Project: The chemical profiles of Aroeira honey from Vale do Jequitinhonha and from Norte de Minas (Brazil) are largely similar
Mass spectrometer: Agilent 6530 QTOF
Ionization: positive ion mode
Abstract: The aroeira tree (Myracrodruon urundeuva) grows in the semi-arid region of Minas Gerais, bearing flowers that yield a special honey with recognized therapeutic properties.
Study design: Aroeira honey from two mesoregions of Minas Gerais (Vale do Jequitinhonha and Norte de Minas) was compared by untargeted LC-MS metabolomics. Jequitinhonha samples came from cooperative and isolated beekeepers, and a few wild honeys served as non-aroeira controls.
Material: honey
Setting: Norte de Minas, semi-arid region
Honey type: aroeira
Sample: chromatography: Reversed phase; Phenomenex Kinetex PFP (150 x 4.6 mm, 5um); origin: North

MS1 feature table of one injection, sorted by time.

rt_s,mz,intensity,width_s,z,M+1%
556,154.974,1.0e3,7,-,-
556,259.115,1.4e3,3,-,-
556,104.107,1.2e3,6,-,-
557,147.055,3.2e3,4,-,-
557,303.132,1.8e3,7,-,-
557,347.085,1.7e3,11,-,-
557,167.107,1.2e3,6,-,-
557,351.093,1.1e3,5,-,-
557,302.141,3.7e3,8,-,-
557,235.152,1.7e3,4,-,-
557,149.058,1.2e3,4,-,-
557,413.141,1.2e3,4,-,-
557,261.127,1.1e3,7,-,-
557,473.830,9.8e2,15,-,-
558,228.102,1.8e3,7,-,-
558,289.163,4.2e3,5,-,-
558,144.066,3.1e3,2,1,18
558,319.173,2.8e3,6,-,-
558,411.163,2.1e3,5,-,-
559,285.124,3.9e3,5,-,-
559,287.103,3.5e3,4,1,20
559,271.086,3.0e3,5,-,-
559,193.141,2.0e3,4,-,-
559,161.060,1.6e3,8,-,-
559,331.127,1.3e3,10,-,-
559,255.109,1.1e3,5,-,-
559,114.953,1.0e3,5,-,-
559,169.076,2.6e3,5,-,-
559,216.128,1.6e3,16,-,-
559,124.036,1.1e3,8,-,-
559,138.965,1.0e3,27,-,-
560,337.089,2.1e3,7,-,-
560,267.065,1.5e3,12,-,-
560,336.109,1.3e3,9,-,-
560,441.802,1.3e3,55,-,-
560,170.996,1.1e3,8,-,-
560,153.135,1.1e3,3,-,-
561,139.076,1.6e3,16,-,-
561,313.119,1.1e3,13,-,-
561,309.122,1.5e3,8,-,-
561,943.992,1.1e3,10,-,-
562,217.101,1.9e3,7,-,-
562,188.071,1.8e3,10,-,-
562,513.160,1.4e3,8,-,-
562,275.996,1.4e3,6,-,-
562,105.044,1.3e3,5,-,-
562,249.027,3.1e3,5,-,-
562,399.044,2.9e3,4,-,-
562,381.115,2.8e3,8,-,-
562,123.045,1.7e3,7,-,-
562,250.026,1.3e3,5,-,-
562,279.020,1.3e3,3,-,-
563,107.049,3.9e3,5,-,-
563,351.132,3.0e3,3,-,-
563,251.014,2.5e3,5,-,-
563,175.007,1.9e3,4,-,-
563,421.022,1.8e3,4,-,-
563,389.177,1.6e3,4,-,-
563,427.038,1.3e3,3,-,-
563,153.140,1.3e3,4,-,-
563,382.120,1.2e3,6,-,-
563,397.094,1.1e3,3,-,-
563,108.056,1.1e3,6,-,-
563,383.063,1.0e3,3,-,-
563,164.984,9.9e2,4,-,-
563,191.002,4.4e3,5,-,-
563,153.028,2.8e3,4,-,-
563,414.269,2.7e3,22,-,-
563,385.051,2.4e3,4,-,-
563,439.157,1.8e3,5,-,-
563,204.011,1.6e3,4,-,-
563,349.097,1.5e3,24,-,-
563,163.978,1.5e3,4,-,-
563,399.127,1.4e3,34,-,-
563,367.074,1.1e3,3,-,-
563,207.032,1.0e3,22,-,-
563,547.199,1.0e3,8,-,-
564,379.100,3.9e3,4,-,-
564,147.983,1.8e3,5,-,-
564,395.074,1.6e3,5,-,-
564,244.048,1.4e3,6,-,-
564,123.080,1.3e3,7,-,-
564,441.299,1.2e3,17,-,-
564,300.998,1.1e3,3,-,-
564,141.037,1.1e3,15,-,-
564,140.987,1.1e3,5,-,-
564,317.115,1.0e3,6,-,-
564,286.201,3.0e3,5,-,-
564,359.132,2.9e3,6,-,-
564,111.044,1.9e3,8,-,-
564,276.957,1.3e3,3,-,-
564,151.075,1.1e3,10,-,-
564,374.186,9.7e2,6,-,-
565,360.138,1.8e3,5,-,-
565,100.958,1.3e3,6,-,-
565,111.093,1.2e3,4,-,-
565,171.093,9.9e2,4,-,-
565,347.086,1.7e3,13,-,-
565,229.098,1.5e3,6,-,-
565,450.232,1.3e3,4,-,-
565,174.056,1.1e3,7,-,-
565,343.135,1.1e3,6,-,-
566,373.183,4.2e3,5,-,-
566,334.109,2.9e3,6,-,-
566,463.172,1.5e3,16,-,-
566,371.227,3.6e3,3,-,-
566,302.137,2.9e3,3,-,-
566,273.123,2.1e3,6,-,-
566,388.258,1.5e3,5,-,-
566,345.151,1.2e3,7,-,-
566,305.156,1.2e3,10,-,-
566,331.131,1.0e3,5,-,-
567,388.253,1.8e3,5,-,-
567,129.102,1.6e3,10,-,-
568,381.143,2.1e3,27,-,-
568,161.058,1.4e3,4,-,-
568,122.968,1.1e3,34,-,-
568,126.950,1.1e3,9,-,-
568,477.822,1.0e3,6,-,-
569,329.170,2.0e3,3,-,-
569,297.239,1.9e3,8,-,-
569,149.057,1.6e3,5,-,-
569,279.160,1.3e3,13,-,-
569,273.183,1.0e3,9,-,-
569,407.237,1.3e3,6,-,-
570,176.071,2.9e3,4,-,-
570,148.040,1.4e3,12,-,-
570,121.100,1.0e3,8,-,-
570,269.129,4.5e3,5,-,-
570,129.103,1.2e3,10,-,-
570,122.065,1.2e3,6,-,-
571,120.081,2.0e3,11,-,-
571,292.165,1.5e3,4,-,-
571,124.038,1.4e3,6,-,-
571,311.114,1.1e3,3,-,-
571,166.087,1.0e3,3,-,-
571,185.108,1.9e3,6,-,-
571,201.124,1.7e3,5,-,-
571,309.126,1.6e3,3,-,-
571,321.098,1.1e3,7,-,-
571,245.134,1.0e3,10,-,-
572,123.099,2.1e3,16,-,-
572,158.060,1.9e3,7,-,-
572,267.120,1.8e3,6,-,-
572,207.137,1.3e3,3,-,-
572,411.157,1.1e3,6,-,-
572,105.033,1.1e3,9,-,-
572,407.188,2.5e3,6,1,35
572,244.942,2.1e3,33,-,-
573,188.071,3.9e3,5,-,-
573,381.140,2.2e3,6,-,-
573,353.111,1.2e3,7,-,-
573,186.970,1.1e3,5,-,-
573,352.112,2.3e3,5,-,-
573,283.172,1.4e3,8,-,-
573,140.987,1.1e3,6,-,-
573,279.156,1.0e3,5,-,-
574,337.089,3.1e3,7,-,-
574,274.118,2.9e3,6,-,-
574,474.195,1.2e3,11,-,-
574,128.071,3.0e3,5,-,-
574,112.955,2.1e3,38,-,-
574,126.968,1.4e3,12,-,-
574,217.104,1.3e3,14,-,-
575,347.124,3.1e3,27,-,-
575,109.067,2.4e3,8,-,-
575,152.982,1.5e3,17,-,-
575,172.039,1.7e3,6,-,-
575,161.062,1.4e3,11,-,-
576,152.070,3.6e3,4,-,-
576,473.192,3.3e3,7,-,-
576,120.045,2.5e3,4,-,-
576,321.094,1.7e3,7,-,-
576,216.125,1.3e3,17,-,-
576,349.139,1.1e3,6,-,-
576,943.989,1.0e3,13,-,-
576,313.119,1.7e3,6,-,-
576,349.099,1.5e3,17,-,-
576,265.023,1.5e3,15,-,-
576,223.064,1.2e3,16,-,-
576,136.048,1.1e3,6,-,-
576,126.949,1.1e3,6,-,-
576,473.829,1.0e3,17,-,-
577,162.055,1.8e3,4,-,-
577,136.076,1.5e3,4,-,-
577,194.119,1.1e3,19,-,-
577,116.049,2.2e3,5,-,-
577,458.200,2.0e3,13,-,-
577,303.136,1.7e3,22,-,-
577,159.091,1.2e3,4,-,-
577,421.166,1.0e3,5,-,-
578,128.951,3.0e3,69,-,-
578,394.140,1.6e3,6,1,31
578,273.125,1.3e3,8,-,-
578,132.081,9.9e2,11,-,-
578,179.069,1.1e3,13,-,-
579,120.953,1.2e3,8,-,-
579,173.107,2.0e3,4,-,-
579,123.081,2.0e3,26,-,-
579,260.093,1.9e3,6,-,-
580,319.174,2.8e3,4,-,-
580,335.101,1.3e3,16,-,-
580,128.050,1.2e3,3,-,-
580,361.122,1.1e3,4,-,-
580,284.111,3.4e3,42,-,-
580,360.135,1.8e3,4,-,-
580,214.180,1.6e3,5,-,-
580,409.185,1.4e3,3,-,-
580,345.150,1.3e3,4,-,-
580,243.939,1.0e3,3,-,-
581,158.096,2.4e3,6,-,-
581,293.100,1.5e3,4,-,-
581,353.111,1.4e3,6,-,-
581,425.189,1.1e3,2,-,-
581,350.110,1.1e3,4,-,-
581,167.069,1.0e3,3,-,-
582,263.126,1.3e3,9,-,-
582,166.087,1.1e3,4,-,-
583,334.222,4.2e3,4,1,18
583,267.114,3.3e3,9,-,-
583,195.065,3.1e3,5,-,-
583,245.128,1.4e3,5,-,-
583,109.075,1.1e3,5,-,-
583,279.156,1.1e3,6,-,-
583,103.054,1.0e3,8,-,-
583,161.066,1.3e3,4,-,-
583,201.124,1.3e3,11,-,-
583,239.083,1.2e3,13,-,-
583,126.092,1.1e3,3,-,-
583,139.075,9.8e2,7,-,-
583,162.112,9.7e2,11,-,-
584,367.128,2.9e3,7,1,29
584,389.178,1.5e3,5,-,-
584,186.150,1.2e3,19,-,-
584,115.055,1.1e3,7,-,-
584,245.080,9.9e2,8,-,-
584,145.178,3.2e3,11,-,-
585,271.090,1.9e3,6,-,-
585,211.135,1.4e3,4,-,-
585,123.044,1.2e3,4,-,-
585,160.078,1.1e3,4,-,-
585,219.077,1.0e3,3,-,-
586,303.139,1.8e3,6,-,-
586,345.150,1.7e3,6,-,-
586,267.062,1.5e3,23,-,-
586,109.065,1.4e3,8,-,-
587,123.098,2.0e3,5,-,-
587,141.958,1.5e3,25,-,-
587,332.133,1.3e3,6,-,-
587,547.200,1.3e3,11,-,-
587,123.117,1.3e3,17,-,-
587,382.143,1.0e3,8,-,-
587,349.099,1.9e3,14,-,-
587,161.061,1.4e3,4,-,-
587,137.964,1.4e3,13,-,-
587,371.123,1.4e3,6,-,-
587,104.108,1.1e3,18,-,-
587,289.124,1.0e3,11,-,-
588,305.136,2.0e3,3,-,-
588,265.141,1.5e3,4,-,-
588,533.219,1.2e3,3,-,-
588,211.090,1.0e3,13,-,-
588,253.105,3.3e3,5,-,-
588,373.137,1.5e3,7,-,-
588,249.112,1.1e3,7,-,-
589,171.057,2.0e3,4,-,-
589,449.790,1.0e3,23,-,-
589,407.179,9.7e2,4,-,-
589,331.128,4.3e3,13,-,-
589,116.931,1.6e3,11,-,-
589,261.125,1.1e3,6,-,-
590,432.280,2.7e3,4,-,-
590,225.103,2.4e3,4,-,-
590,161.059,1.4e3,4,-,-
590,134.892,1.1e3,6,-,-
590,415.256,2.4e3,4,-,-
590,293.102,2.2e3,4,-,-
590,265.024,1.7e3,20,-,-
590,127.039,1.6e3,12,-,-
590,149.059,1.6e3,3,-,-
590,244.942,1.6e3,16,-,-
590,303.135,1.2e3,8,-,-
590,309.159,1.1e3,6,-,-
591,367.077,4.2e3,5,-,-
591,213.104,1.4e3,4,-,-
591,419.315,1.1e3,33,-,-
591,229.095,2.1e3,5,-,-
591,127.074,1.2e3,18,-,-
591,239.082,1.1e3,8,-,-
592,324.136,2.6e3,5,-,-
592,216.982,1.1e3,8,-,-
592,393.207,1.1e3,10,-,-
593,279.159,1.4e3,24,-,-
593,215.123,1.3e3,6,-,-
593,136.112,1.1e3,18,-,-
593,315.153,1.1e3,15,-,-
593,128.070,2.1e3,5,-,-
593,227.117,1.9e3,3,-,-
593,161.064,1.5e3,6,-,-
593,357.151,1.0e3,4,-,-
594,293.128,1.2e3,5,-,-
594,271.087,1.0e3,5,-,-
594,336.107,1.4e3,8,-,-
595,513.158,3.1e3,5,1,30
595,304.120,1.1e3,7,-,-
595,240.940,2.8e3,130,-,-
595,451.217,1.9e3,5,-,-
595,361.114,1.6e3,4,-,-
595,194.118,1.0e3,4,-,-
596,204.138,1.1e3,4,-,-
596,349.102,1.7e3,10,-,-
596,227.124,1.6e3,3,-,-
596,116.109,9.9e2,4,-,-
596,533.219,9.9e2,4,-,-
597,121.098,1.8e3,4,-,-
597,172.038,1.3e3,6,-,-
597,191.108,3.0e3,3,1,16
597,118.918,2.2e3,10,-,-
597,307.115,1.7e3,6,-,-
597,111.044,1.6e3,7,-,-
597,372.224,1.2e3,4,-,-
597,125.097,1.1e3,11,-,-
597,144.102,1.1e3,13,-,-
597,170.116,1.1e3,6,-,-
597,308.110,1.0e3,8,-,-
598,131.085,4.1e3,5,-,-
598,191.105,2.8e3,6,1,17
598,142.122,1.8e3,9,-,-
598,167.107,1.7e3,5,-,-
598,163.112,1.3e3,7,-,-
598,145.100,1.4e3,6,-,-
598,107.050,1.1e3,16,-,-
598,133.061,1.0e3,6,-,-
598,122.967,9.9e2,7,-,-
599,135.044,3.6e3,6,-,-
599,304.176,3.5e3,5,-,-
599,297.240,1.8e3,14,-,-
599,183.101,1.3e3,3,-,-
599,107.048,1.3e3,4,-,-
599,227.126,1.2e3,3,-,-
599,153.091,1.1e3,10,-,-
599,305.170,1.0e3,4,-,-
599,465.194,1.0e3,6,-,-
599,375.119,9.7e2,6,-,-
599,111.011,1.3e3,5,-,-
599,547.200,1.2e3,5,-,-
600,360.106,2.6e3,5,-,-
600,349.098,2.0e3,8,-,-
600,344.149,1.1e3,8,-,-
600,308.114,1.0e3,13,-,-
600,435.155,9.8e2,4,-,-
600,315.135,2.3e3,4,-,-
600,267.113,2.0e3,5,-,-
600,361.111,1.2e3,6,-,-
600,109.071,1.2e3,4,-,-
601,367.131,1.1e3,3,-,-
601,186.149,1.1e3,18,-,-
601,211.088,1.0e3,4,-,-
601,160.075,1.7e3,4,-,-
601,391.158,1.2e3,5,-,-
601,174.053,9.8e2,5,-,-
602,293.128,2.1e3,4,-,-
602,384.156,1.4e3,4,-,-
602,330.133,3.1e3,4,-,-
602,220.131,2.0e3,3,-,-
602,309.123,1.7e3,6,-,-
602,149.062,1.6e3,3,-,-
602,158.096,1.4e3,14,-,-
602,261.126,1.4e3,12,-,-
602,331.128,1.2e3,5,-,-
602,392.289,1.0e3,12,-,-
603,307.144,3.6e3,6,1,29
603,266.139,1.5e3,5,-,-
603,273.092,1.0e3,9,-,-
603,289.090,1.0e3,5,-,-
603,341.264,1.0e3,26,-,-
603,399.152,1.3e3,6,-,-
603,194.117,1.2e3,12,-,-
603,201.121,1.1e3,6,-,-
604,289.159,1.2e3,12,-,-
604,393.110,1.2e3,3,-,-
604,308.143,1.1e3,5,-,-
605,335.102,1.8e3,23,-,-
605,110.070,1.6e3,9,-,-
605,109.064,1.1e3,3,-,-
605,353.150,1.1e3,5,-,-
605,167.068,9.8e2,11,-,-
605,308.105,9.8e2,4,-,-
606,147.044,1.5e3,5,-,-
606,123.082,1.2e3,4,-,-
606,307.053,1.0e3,8,-,-
606,119.048,1.0e3,6,-,-
606,247.029,9.9e2,4,-,-
606,533.222,9.9e2,6,-,-
606,127.038,3.8e3,6,-,-
606,155.034,3.1e3,4,-,-
606,337.088,1.7e3,4,-,-
606,201.123,9.8e2,15,-,-
606,197.072,9.8e2,9,-,-
607,367.128,2.9e3,7,1,38
